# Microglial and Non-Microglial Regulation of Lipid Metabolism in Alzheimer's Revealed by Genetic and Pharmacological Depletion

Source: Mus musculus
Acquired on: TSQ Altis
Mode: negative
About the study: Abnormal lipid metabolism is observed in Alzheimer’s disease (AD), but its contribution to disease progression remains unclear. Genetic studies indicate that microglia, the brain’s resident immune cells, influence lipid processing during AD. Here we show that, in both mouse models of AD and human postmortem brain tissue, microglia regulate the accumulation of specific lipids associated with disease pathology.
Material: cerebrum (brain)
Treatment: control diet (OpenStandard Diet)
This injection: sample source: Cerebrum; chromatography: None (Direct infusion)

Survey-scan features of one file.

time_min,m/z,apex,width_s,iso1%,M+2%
0.50,843.4,3.1e4,14,-,-
0.50,896.2,3.0e4,9,-,-
0.50,985.7,2.9e4,8,-,-
0.50,505.3,2.5e4,20,-,-
0.50,901.6,2.4e4,30,-,-
0.50,583.3,2.3e4,7,-,-
0.52,534.4,3.8e4,9,-,-
0.52,979.7,3.6e4,12,-,-
0.52,913.6,3.3e4,17,-,-
0.52,898.7,3.3e4,25,-,-
0.52,663.4,3.2e4,7,46,-
0.52,545.6,3.1e4,28,-,-
0.52,811.9,3.0e4,13,-,-
0.52,930.4,2.6e4,13,-,-
0.52,680.4,2.3e4,39,-,-
0.52,957.2,2.1e4,5,-,-
0.52,915.2,1.8e4,7,-,-
0.52,736.0,1.5e4,6,-,-
0.52,525.9,1.5e4,10,-,-
0.53,845.6,4.6e4,26,-,-
0.53,850.6,3.9e4,16,-,-
0.53,614.5,3.3e4,5,-,-
0.53,785.1,3.1e4,9,-,-
0.53,899.6,3.0e4,9,-,-
0.53,944.7,2.9e4,23,-,-
0.53,785.8,2.8e4,13,-,-
0.53,737.4,2.8e4,13,-,-
0.53,734.5,2.8e4,33,-,-
0.53,998.4,2.8e4,27,-,-
0.53,945.6,2.8e4,13,-,-
0.53,699.1,2.7e4,7,-,-
0.53,855.7,2.6e4,6,-,-
0.53,643.4,2.6e4,24,-,-
0.53,829.0,2.5e4,6,-,-
0.53,922.1,2.4e4,15,-,-
0.53,708.1,2.3e4,9,-,-
0.53,706.0,2.1e4,10,-,-
0.55,862.6,5.1e4,24,-,-
0.55,770.6,5.0e4,5,-,-
0.55,820.6,4.3e4,30,-,-
0.55,902.4,3.2e4,18,-,-
0.55,995.6,3.2e4,20,-,-
0.55,583.5,3.0e4,31,-,-
0.55,975.6,2.7e4,16,-,-
0.55,932.8,2.2e4,9,-,-
0.57,731.5,4.1e4,18,-,-
0.57,956.2,4.0e4,9,-,-
0.57,761.5,3.8e4,29,-,-
0.57,883.7,3.6e4,11,-,-
0.57,950.9,3.5e4,9,-,-
0.57,697.4,3.3e4,8,-,-
0.57,977.3,3.1e4,12,-,-
0.57,987.9,2.9e4,8,68,-
0.57,981.5,2.7e4,14,-,-
0.57,965.4,2.6e4,6,-,-
0.57,593.5,2.6e4,14,-,-
0.57,927.4,2.5e4,5,-,-
0.57,637.2,2.4e4,13,-,-
0.57,709.1,2.3e4,8,-,-
0.58,754.8,7.0e4,14,-,-
0.58,825.7,6.1e4,32,-,-
0.58,797.3,3.2e4,6,-,-
0.58,997.4,3.2e4,6,-,-
0.58,925.6,2.9e4,16,-,-
0.58,580.5,2.8e4,14,-,-
0.58,931.3,2.8e4,9,-,-
0.58,899.1,2.3e4,13,-,-
0.58,870.9,2.1e4,8,-,-
0.58,624.5,2.1e4,9,-,-
0.58,662.2,2.1e4,8,-,-
0.58,973.2,2.0e4,12,-,-
0.58,505.7,1.1e4,5,-,-
0.60,759.1,4.8e4,8,-,-
0.60,754.1,4.8e4,9,-,-
0.60,730.4,4.6e4,5,-,-
0.60,683.4,3.7e4,8,-,-
0.60,801.5,3.3e4,28,-,-
0.60,851.3,2.8e4,5,-,-
0.60,815.8,2.5e4,8,-,-
0.60,579.6,1.9e4,6,-,-
0.62,892.6,5.4e4,10,59,-
0.62,906.5,4.3e4,19,-,-
0.62,987.5,3.5e4,9,-,-
0.62,966.6,3.4e4,13,-,-
0.62,954.6,3.4e4,7,-,-
0.62,924.0,3.1e4,10,-,-
0.62,908.6,2.8e4,23,-,-
0.62,993.7,2.4e4,3,-,-
0.62,665.8,2.3e4,9,-,-
0.62,831.8,1.9e4,12,-,-
0.62,651.2,1.7e4,8,-,-
0.62,627.7,1.5e4,6,-,-
0.62,631.7,1.4e4,20,-,-
0.62,594.5,1.3e4,7,-,-
0.64,501.3,4.4e4,8,-,-
0.64,935.4,3.7e4,11,-,-
0.64,575.4,3.6e4,15,-,-
0.64,711.5,3.6e4,9,-,-
0.64,871.6,3.4e4,15,-,-
0.64,858.9,3.3e4,12,-,-
